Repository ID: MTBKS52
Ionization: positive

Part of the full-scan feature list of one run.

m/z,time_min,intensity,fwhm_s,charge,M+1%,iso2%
114.014,12.84,1.0e1,6,-,-,-
145.950,12.85,2.3e1,4,-,-,-
128.947,12.85,1.9e1,4,-,-,-
363.310,12.85,1.5e1,5,-,-,-
468.381,12.85,1.3e1,5,-,-,-
141.958,12.85,5.1e1,4,-,-,-
158.962,12.85,4.8e1,11,-,-,-
313.905,12.85,1.0e1,4,-,-,-
385.286,12.86,4.6e1,5,-,-,-
115.963,12.86,2.8e1,7,-,-,-
142.989,12.86,1.6e1,3,-,-,-
473.343,12.87,2.5e1,8,-,-,-
112.517,12.88,2.8e1,9,-,-,-
241.879,12.88,2.6e1,5,-,-,-
157.999,12.88,1.2e1,6,-,-,-
101.963,12.88,1.0e1,4,-,-,-
186.961,12.89,3.8e1,6,-,-,-
130.966,12.89,1.2e1,5,-,-,-
429.318,12.90,4.1e1,9,-,-,-
182.965,12.90,4.0e1,7,-,-,-
223.987,12.90,2.9e1,4,-,-,-
145.956,12.90,2.1e1,9,-,-,-
101.505,12.90,1.0e1,5,-,-,-
100.008,12.91,1.7e1,17,-,-,-
178.984,12.91,1.1e1,6,-,-,-
101.070,12.93,1.9e1,24,-,-,-
111.975,12.94,1.0e1,10,-,-,-
111.518,12.95,5.2e1,34,-,-,-
337.277,12.95,3.7e1,5,-,-,-
157.081,12.95,2.5e1,8,-,-,-
142.986,12.95,1.5e1,4,-,-,-
153.957,12.96,1.0e1,7,-,-,-
128.952,12.97,2.2e1,9,-,-,-
531.253,12.97,1.8e1,5,-,-,-
489.258,12.97,1.6e1,4,-,-,-
727.450,12.97,1.6e1,9,-,-,-
182.962,12.98,4.2e1,6,-,-,-
386.305,12.99,1.1e1,5,-,-,-
140.991,13.00,3.9e1,9,-,-,-
313.900,13.00,1.3e1,6,-,-,-
338.279,13.00,1.2e1,5,-,-,-
531.398,13.01,2.2e1,3,-,-,-
341.258,13.01,3.1e1,4,-,-,-
139.987,13.02,6.4e1,18,-,-,-
113.012,13.02,3.2e1,4,-,-,-
101.066,13.03,1.6e1,5,-,-,-
363.311,13.03,1.2e1,4,-,-,-
243.884,13.04,3.3e1,3,-,-,-
341.263,13.05,3.1e1,5,-,-,-
101.009,13.05,1.1e1,6,-,-,-
465.209,13.07,1.9e1,5,-,-,-
137.963,13.07,1.4e1,12,-,-,-
140.994,13.08,3.3e1,6,-,-,-
165.982,13.08,2.5e1,4,-,-,-
895.480,13.08,2.3e1,7,-,-,-
145.953,13.08,2.1e1,2,-,-,-
711.475,13.08,1.4e1,5,-,-,-
113.015,13.09,2.8e1,5,-,-,-
115.961,13.10,3.2e1,8,-,-,-
140.953,13.10,2.1e1,11,-,-,-
142.991,13.12,1.5e1,6,-,-,-
895.497,13.12,2.3e1,3,-,-,-
128.949,13.13,2.5e1,9,-,-,-
125.967,13.13,1.5e1,4,-,-,-
138.979,13.13,1.3e1,4,-,-,-
144.982,13.13,1.2e1,7,-,-,-
184.982,13.14,5.2e1,17,-,-,-
145.957,13.14,1.8e1,7,-,-,-
157.079,13.15,1.8e1,8,-,-,-
195.987,13.15,1.2e1,7,-,-,-
158.963,13.16,3.4e1,8,-,-,-
154.970,13.16,3.2e1,4,-,-,-
124.957,13.16,1.1e1,4,-,-,-
112.518,13.17,4.2e1,4,-,-,-
110.017,13.17,3.9e1,36,-,-,-
101.066,13.18,1.5e1,5,-,-,-
313.907,13.18,1.1e1,5,-,-,-
182.965,13.20,5.0e1,16,-,-,-
241.886,13.20,3.4e1,6,-,-,-
429.323,13.20,1.0e1,4,-,-,-
115.965,13.22,3.0e1,12,-,-,-
551.348,13.22,1.0e1,4,-,-,-
165.983,13.23,2.7e1,9,-,-,-
341.262,13.23,2.2e1,8,-,-,-
337.274,13.23,1.9e1,3,-,-,-
101.071,13.23,1.8e1,4,-,-,-
145.952,13.23,2.3e1,5,-,-,-
137.963,13.23,1.6e1,13,-,-,-
340.356,13.24,2.6e1,4,-,-,-
154.970,13.24,2.6e1,3,-,-,-
117.961,13.24,1.2e1,8,-,-,-
101.507,13.25,1.7e1,6,-,-,-
245.882,13.25,1.7e1,5,-,-,-
158.960,13.26,3.5e1,8,-,-,-
157.079,13.27,1.9e1,4,-,-,-
128.948,13.28,1.9e1,9,-,-,-
125.962,13.28,1.2e1,8,-,-,-
101.067,13.28,2.1e1,3,-,-,-
243.883,13.31,3.8e1,6,-,-,-
101.504,13.31,1.3e1,6,-,-,-
100.955,13.31,1.2e1,5,-,-,-
487.348,13.32,2.3e1,7,-,-,-
337.262,13.35,3.1e1,5,-,-,-
117.957,13.35,1.2e1,5,-,-,-
124.958,13.35,1.0e1,5,-,-,-
184.984,13.36,6.3e1,27,-,-,-
505.249,13.37,5.6e1,4,-,-,-
337.272,13.37,3.5e1,14,-,-,-
130.961,13.37,1.1e1,4,-,-,-
340.355,13.38,2.8e1,7,-,-,-
312.255,13.39,2.8e1,3,-,-,-
473.255,13.39,3.6e1,12,-,-,-
140.955,13.39,2.1e1,6,-,-,-
143.069,13.39,1.3e1,4,-,-,-
491.268,13.40,3.9e1,9,-,-,-
100.960,13.40,9.7e0,3,-,-,-
100.010,13.41,2.1e1,16,-,-,-
140.993,13.42,3.7e1,11,-,-,-
448.241,13.42,1.5e1,5,-,-,-
117.960,13.43,1.3e1,6,-,-,-
447.244,13.44,4.6e1,10,-,-,-
531.262,13.44,4.3e1,11,-,-,-
539.177,13.44,3.0e1,13,-,-,-
243.882,13.45,3.9e1,12,-,-,-
110.015,13.45,2.9e1,15,-,-,-
195.996,13.45,1.0e1,6,-,-,-
465.253,13.45,6.0e1,11,-,-,-
491.271,13.46,3.9e1,5,-,-,-
140.948,13.46,1.6e1,5,-,-,-
312.262,13.48,2.8e1,4,-,-,-
140.990,13.49,4.2e1,6,-,-,-
182.962,13.50,5.8e1,14,-,-,-
101.507,13.50,1.3e1,4,-,-,-
115.966,13.51,3.0e1,6,-,-,-
509.281,13.51,2.6e1,6,-,-,-
270.096,13.52,1.3e1,5,-,-,-
141.958,13.53,4.5e1,4,-,-,-
473.263,13.54,3.3e1,8,-,-,-
243.886,13.55,3.8e1,8,-,-,-
165.987,13.55,2.0e1,6,-,-,-
140.995,13.56,4.3e1,5,-,-,-
137.962,13.56,1.6e1,4,-,-,-
115.962,13.57,2.5e1,7,-,-,-
312.255,13.58,2.6e1,11,-,-,-
165.983,13.58,2.4e1,8,-,-,-
284.909,13.58,1.8e1,4,-,-,-
491.271,13.59,3.4e1,7,-,-,-
158.965,13.59,3.4e1,3,-,-,-
241.880,13.59,3.1e1,3,-,-,-
154.969,13.59,2.9e1,5,-,-,-
195.990,13.59,1.3e1,4,-,-,-
156.991,13.59,1.1e1,4,-,-,-
186.970,13.60,4.1e1,9,-,-,-
154.964,13.60,2.6e1,5,-,-,-
417.233,13.61,1.2e1,6,-,-,-
125.968,13.61,1.2e1,3,-,-,-
417.225,13.61,1.4e1,5,-,-,-
256.908,13.61,1.0e1,4,-,-,-
241.884,13.62,3.4e1,5,-,-,-
145.954,13.62,2.8e1,3,-,-,-
110.017,13.62,2.4e1,10,-,-,-
541.181,13.62,1.5e1,3,-,-,-
101.507,13.62,1.1e1,5,-,-,-
178.993,13.62,1.0e1,3,-,-,-
100.010,13.63,2.0e1,31,-,-,-
128.948,13.63,1.4e1,2,-,-,-
143.065,13.63,1.0e1,9,-,-,-
184.982,13.65,6.5e1,9,-,-,-
144.981,13.65,1.6e1,9,-,-,-
604.585,13.65,1.0e1,6,-,-,-
101.503,13.66,1.1e1,6,-,-,-
447.242,13.67,3.0e1,7,-,-,-
438.411,13.67,1.2e1,4,-,-,-
101.005,13.67,1.1e1,20,-,-,-
223.988,13.67,3.7e1,11,-,-,-
115.967,13.71,3.3e1,5,-,-,-
795.515,13.72,1.1e1,3,-,-,-
113.013,13.72,3.4e1,46,-,-,-
245.877,13.72,2.3e1,6,-,-,-
101.070,13.73,2.1e1,30,-,-,-
506.250,13.73,1.3e1,4,-,-,-
112.515,13.74,3.3e1,14,-,-,-
465.254,13.74,3.3e1,3,-,-,-
186.974,13.76,3.8e1,6,-,-,-
447.246,13.76,2.3e1,4,-,-,-
115.963,13.77,3.1e1,4,-,-,-
145.950,13.77,2.9e1,10,-,-,-
101.508,13.77,1.7e1,4,-,-,-
101.011,13.77,1.2e1,10,-,-,-
618.591,13.77,1.0e1,5,-,-,-
157.081,13.78,2.3e1,12,-,-,-
417.239,13.78,1.6e1,9,-,-,-
588.533,13.78,1.3e1,2,-,-,-
243.884,13.78,4.7e1,6,-,-,-
552.543,13.78,1.2e1,6,-,-,-
110.016,13.79,2.5e1,13,-,-,-
138.973,13.79,2.4e1,10,-,-,-
144.984,13.79,1.5e1,5,-,-,-
578.578,13.79,1.4e1,3,-,-,-
337.262,13.79,1.3e1,4,-,-,-
154.963,13.81,2.4e1,6,-,-,-
536.499,13.81,1.1e1,6,-,-,-
137.964,13.82,1.5e1,4,-,-,-
125.972,13.82,1.2e1,5,-,-,-
223.992,13.83,4.4e1,5,-,-,-
115.966,13.83,2.9e1,4,-,-,-
158.962,13.84,3.1e1,9,-,-,-
241.887,13.84,3.1e1,9,-,-,-
101.066,13.86,2.1e1,6,-,-,-
564.553,13.86,1.6e1,3,-,-,-
795.519,13.86,1.0e1,4,-,-,-
113.964,13.88,2.1e1,3,-,-,-
140.955,13.88,1.9e1,3,-,-,-
117.958,13.88,1.4e1,13,-,-,-
566.551,13.88,1.2e1,3,-,-,-
140.993,13.89,4.1e1,2,-,-,-
141.982,13.89,4.3e1,7,-,-,-
137.963,13.89,1.5e1,3,-,-,-
143.065,13.89,1.1e1,3,-,-,-
157.081,13.90,2.0e1,9,-,-,-
608.608,13.90,1.1e1,5,-,-,-
101.006,13.90,1.1e1,5,-,-,-
526.413,13.90,9.8e0,4,-,-,-
186.972,13.91,4.1e1,8,-,-,-
526.529,13.91,1.1e1,3,-,-,-
619.416,13.92,1.2e1,4,-,-,-
145.953,13.93,3.2e1,19,-,-,-
165.988,13.93,2.0e1,3,-,-,-
291.891,13.93,1.2e1,3,-,-,-
313.905,13.93,1.1e1,9,-,-,-
101.073,13.94,2.3e1,7,-,-,-
143.960,13.94,6.3e1,7,-,-,-
182.962,13.94,5.7e1,12,-,-,-
663.457,13.94,1.5e1,5,-,-,-
117.955,13.94,1.3e1,2,-,-,-
223.987,13.95,4.2e1,11,-,-,-
140.993,13.95,4.1e1,2,-,-,-
243.883,13.95,4.1e1,3,-,-,-
636.645,13.96,1.1e1,4,-,-,-
564.541,13.97,1.6e1,4,-,-,-
531.369,13.97,1.0e1,7,-,-,-
112.515,13.98,3.7e1,18,-,-,-
138.970,13.98,1.5e1,6,-,-,-
596.618,13.98,1.1e1,8,-,-,-
113.015,13.99,3.8e1,11,-,-,-
165.986,13.99,2.5e1,5,-,-,-
618.415,13.99,1.0e1,4,-,-,-
468.451,13.99,1.0e1,6,-,-,-
490.434,13.99,9.7e0,3,-,-,-
618.583,14.00,1.5e1,4,-,-,-
592.559,14.00,1.2e1,5,-,-,-
538.524,14.00,1.4e1,4,-,-,-
522.483,14.00,1.2e1,5,-,-,-
610.630,14.01,1.1e1,5,-,-,-
158.959,14.02,2.5e1,5,-,-,-
143.958,14.03,6.8e1,8,-,-,-
100.012,14.03,2.2e1,8,-,-,-
114.016,14.03,1.4e1,4,-,-,-
140.996,14.04,4.8e1,4,-,-,-
245.884,14.04,2.2e1,6,-,-,-
100.008,14.04,1.9e1,5,-,-,-
244.884,14.04,1.4e1,5,-,-,-
417.246,14.04,1.3e1,4,-,-,-
596.601,14.04,1.1e1,4,-,-,-
110.018,14.05,2.3e1,5,-,-,-
480.418,14.05,1.1e1,4,-,-,-
154.964,14.06,2.4e1,4,-,-,-
117.961,14.06,1.2e1,6,-,-,-
618.588,14.06,1.2e1,4,-,-,-
534.494,14.08,1.4e1,3,-,-,-
494.457,14.08,1.3e1,5,-,-,-
145.958,14.09,3.4e1,10,-,-,-
113.963,14.09,2.1e1,17,-,-,-
538.532,14.09,1.4e1,5,-,-,-
140.953,14.09,1.4e1,5,-,-,-
486.115,14.10,1.3e1,5,-,-,-
638.668,14.10,1.2e1,3,-,-,-
608.604,14.10,1.1e1,4,-,-,-
186.976,14.11,4.9e1,8,-,-,-
100.958,14.11,1.0e1,5,-,-,-
144.981,14.11,1.9e1,8,-,-,-
245.875,14.11,1.9e1,8,-,-,-
751.501,14.11,1.4e1,3,-,-,-
485.108,14.11,1.3e1,3,-,-,-
137.960,14.12,1.1e1,5,-,-,-
137.966,14.13,1.4e1,6,-,-,-
243.884,14.14,5.4e1,11,1,13,-
140.994,14.14,3.8e1,5,-,-,-
113.013,14.14,3.5e1,11,-,-,-
112.518,14.14,3.0e1,4,-,-,-
141.956,14.14,2.1e1,3,-,-,-
476.414,14.14,1.2e1,10,-,-,-
142.989,14.15,1.9e1,3,-,-,-
101.011,14.15,1.4e1,4,-,-,-
510.504,14.15,1.3e1,6,-,-,-
564.558,14.16,1.3e1,6,-,-,-
520.474,14.16,1.2e1,6,-,-,-
271.595,14.16,1.0e1,5,-,-,-
312.257,14.16,2.7e1,4,-,-,-
466.426,14.16,2.2e1,5,-,-,-
537.193,14.17,2.5e1,6,-,-,-
483.271,14.17,2.4e1,6,-,-,-
507.260,14.17,2.0e1,5,-,-,-
478.440,14.17,1.7e1,4,-,-,-
554.549,14.17,1.6e1,5,-,-,-
524.523,14.17,1.0e1,5,-,-,-
138.972,14.18,2.2e1,2,-,-,-
154.969,14.18,1.9e1,5,-,-,-
608.611,14.18,1.4e1,5,-,-,-
454.445,14.18,1.3e1,4,-,-,-
634.634,14.18,1.2e1,6,-,-,-
480.461,14.19,1.5e1,9,-,-,-
506.465,14.19,1.4e1,6,-,-,-
685.109,14.19,1.2e1,4,-,-,-
128.954,14.19,1.1e1,3,-,-,-
270.592,14.20,2.4e1,10,-,-,-
302.972,14.20,2.2e1,5,-,-,-
450.388,14.20,1.5e1,6,-,-,-
313.899,14.20,1.4e1,5,-,-,-
582.582,14.20,1.0e1,3,-,-,-
508.487,14.21,1.0e1,5,-,-,-
532.406,14.21,3.6e1,3,-,-,-
142.993,14.21,2.5e1,3,-,-,-
101.070,14.21,2.3e1,10,-,-,-
536.178,14.21,1.7e1,5,-,-,-
113.012,14.22,3.1e1,7,-,-,-
145.953,14.22,3.1e1,6,-,-,-
534.492,14.22,1.8e1,4,-,-,-
813.376,14.22,1.2e1,4,-,-,-
526.530,14.22,1.2e1,6,-,-,-
182.962,14.23,6.6e1,41,-,-,-
620.606,14.23,1.0e1,4,-,-,-
101.005,14.24,1.2e1,8,-,-,-
271.091,14.25,4.7e1,7,-,-,-
540.195,14.25,3.6e1,5,-,-,-
110.016,14.25,2.8e1,13,-,-,-
165.984,14.25,2.1e1,7,-,-,-
154.963,14.25,1.3e1,9,-,-,-
399.298,14.25,1.3e1,5,-,-,-
578.183,14.26,3.4e1,4,-,-,-
729.475,14.26,1.3e1,5,-,-,-
646.623,14.26,1.1e1,5,-,-,-
483.262,14.27,4.3e1,9,-,-,-
492.440,14.27,1.5e1,3,-,-,-
114.015,14.27,1.2e1,4,-,-,-
101.507,14.27,1.2e1,3,-,-,-
541.186,14.27,5.6e1,6,-,-,-
549.411,14.27,3.3e1,9,-,-,-
538.527,14.27,2.4e1,6,-,-,-
590.557,14.27,1.9e1,7,-,-,-
728.465,14.27,1.3e1,4,-,-,-
541.177,14.28,6.0e1,9,-,-,-
502.217,14.28,1.1e1,6,-,-,-
639.113,14.29,2.8e1,7,-,-,-
438.396,14.29,1.4e1,5,-,-,-
1021.457,14.29,1.2e1,8,-,-,-
685.097,14.29,1.1e1,5,-,-,-
117.963,14.29,1.0e1,6,-,-,-
599.409,14.30,5.1e1,7,-,-,-
140.993,14.30,5.0e1,28,-,-,-
550.416,14.30,1.7e1,3,-,-,-
534.486,14.30,1.5e1,3,-,-,-
633.406,14.31,5.4e1,4,1,41,-
617.415,14.31,3.9e1,5,-,-,-
600.410,14.31,3.3e1,3,-,-,-
290.606,14.31,3.3e1,7,-,-,-
616.401,14.31,3.0e1,7,-,-,-
607.186,14.31,1.5e1,10,-,-,-
538.186,14.31,1.1e1,7,-,-,-
182.959,14.32,5.4e1,6,-,-,-
186.979,14.32,3.0e1,9,-,-,-
100.010,14.32,2.2e1,16,-,-,-
504.448,14.32,1.7e1,3,-,-,-
602.556,14.32,1.6e1,5,-,-,-
498.470,14.32,1.5e1,5,-,-,-
526.433,14.32,1.9e1,4,-,-,-
578.553,14.32,1.7e1,5,1,47,-
554.559,14.32,1.5e1,3,-,-,-
987.489,14.33,2.2e1,3,-,-,-
641.092,14.33,1.7e1,5,-,-,-
483.271,14.34,4.3e1,8,-,-,-
544.471,14.34,1.1e1,3,-,-,-
443.334,14.35,2.8e1,8,-,-,-
113.960,14.35,1.6e1,8,-,-,-
648.668,14.35,1.2e1,5,-,-,-
117.959,14.35,1.1e1,2,-,-,-
527.236,14.36,3.4e1,11,-,-,-
443.327,14.36,2.6e1,4,-,-,-
540.193,14.37,3.9e1,8,-,-,-
504.456,14.38,2.6e1,4,-,-,-
142.984,14.38,1.4e1,5,-,-,-
522.520,14.38,1.3e1,4,-,-,-
291.894,14.38,1.0e1,3,-,-,-
578.188,14.38,3.3e1,4,-,-,-
165.993,14.38,2.5e1,6,-,-,-
568.566,14.38,1.7e1,5,-,-,-
560.510,14.38,1.2e1,6,-,-,-
452.402,14.39,1.7e1,3,-,-,-
987.492,14.39,1.5e1,5,1,73,-
100.956,14.39,1.3e1,16,-,-,-
